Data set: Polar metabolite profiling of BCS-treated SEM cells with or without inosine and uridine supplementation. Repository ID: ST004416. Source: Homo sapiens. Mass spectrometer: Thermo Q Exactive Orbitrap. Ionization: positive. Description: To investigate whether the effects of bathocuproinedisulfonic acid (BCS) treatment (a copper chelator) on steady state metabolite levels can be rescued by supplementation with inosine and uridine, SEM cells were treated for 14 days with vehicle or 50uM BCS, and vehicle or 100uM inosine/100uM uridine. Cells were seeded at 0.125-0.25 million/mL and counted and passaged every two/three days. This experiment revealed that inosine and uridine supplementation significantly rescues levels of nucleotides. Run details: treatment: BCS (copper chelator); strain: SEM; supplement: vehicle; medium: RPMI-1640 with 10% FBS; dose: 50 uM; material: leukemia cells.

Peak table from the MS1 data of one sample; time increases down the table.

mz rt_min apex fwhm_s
359.253 6.26 2.2e5 51
245.052 6.26 2.0e5 16
386.168 6.26 1.8e5 22
375.091 6.26 1.7e5 17
187.071 6.26 1.6e5 25
164.092 6.26 1.5e5 62
215.055 6.26 1.5e5 12
462.162 6.26 1.4e5 8
391.086 6.26 1.0e5 10
133.105 6.26 1.0e5 9
156.074 6.28 5.0e5 14
424.089 6.28 4.9e5 17
149.044 6.28 4.4e5 18
141.018 6.28 4.4e5 16
555.112 6.28 4.0e5 16
113.023 6.28 3.3e5 18
87.044 6.28 3.1e5 18
485.070 6.28 2.5e5 15
230.066 6.28 2.5e5 18
172.152 6.28 2.5e5 143
501.389 6.28 2.3e5 18
173.044 6.28 2.3e5 23
444.331 6.28 2.1e5 135
97.028 6.28 1.9e5 16
380.155 6.28 1.7e5 30
194.113 6.28 1.6e5 9
71.013 6.28 1.6e5 20
181.050 6.28 1.5e5 9
772.582 6.28 1.5e5 30
384.295 6.28 1.4e5 95
251.095 6.28 1.2e5 8
192.099 6.28 1.1e5 8
665.465 6.28 1.1e5 9
119.049 6.30 6.3e5 16
301.032 6.30 3.5e5 22
173.081 6.30 3.2e5 16
185.044 6.30 2.4e5 18
394.170 6.30 2.4e5 16
526.431 6.30 2.2e5 33
224.113 6.30 2.0e5 24
533.131 6.30 1.9e5 16
681.028 6.30 1.9e5 22
116.079 6.30 1.8e5 21
423.092 6.30 1.7e5 14
271.062 6.30 1.7e5 29
544.132 6.30 1.6e5 5
748.616 6.30 1.4e5 53
290.269 6.30 1.3e5 81
326.084 6.30 1.3e5 18
390.139 6.30 1.3e5 8
235.100 6.30 1.1e5 18
424.363 6.30 1.0e5 12
116.067 6.32 6.2e5 7
142.096 6.32 4.0e5 13
103.039 6.32 3.8e5 25
144.096 6.32 3.3e5 14
814.462 6.32 3.0e5 29
680.478 6.32 2.6e5 25
234.077 6.32 2.4e5 51
251.185 6.32 2.3e5 82
155.034 6.32 2.1e5 21
308.133 6.32 2.1e5 21
453.173 6.32 2.0e5 12
118.065 6.32 2.0e5 20
515.120 6.32 1.9e5 12
198.089 6.32 1.9e5 10
101.023 6.32 1.8e5 17
281.139 6.32 1.7e5 81
744.589 6.32 1.6e5 5
272.076 6.32 1.5e5 18
809.587 6.32 1.4e5 29
247.057 6.32 1.3e5 8
339.139 6.32 1.2e5 10
127.076 6.34 7.5e5 16
263.061 6.34 6.2e5 18
147.044 6.34 5.7e5 17
323.108 6.34 4.3e5 15
245.060 6.34 4.0e5 21
183.029 6.34 3.6e5 20
85.028 6.34 2.9e5 22
263.095 6.34 2.8e5 17
129.064 6.34 2.0e5 15
182.078 6.34 1.9e5 14
772.619 6.34 1.8e5 66
164.143 6.34 1.8e5 76
482.404 6.34 1.8e5 207
377.088 6.34 1.7e5 8
167.034 6.34 1.5e5 79
302.243 6.34 1.4e5 65
349.039 6.34 1.2e5 8
129.054 6.34 1.2e5 8
264.072 6.34 1.1e5 14
399.145 6.36 7.3e5 14
162.040 6.36 6.6e5 20
209.044 6.36 4.5e5 22
116.103 6.36 3.1e5 30
119.081 6.36 2.3e5 50
151.096 6.36 2.0e5 87
91.054 6.36 1.9e5 54
73.028 6.36 1.8e5 21
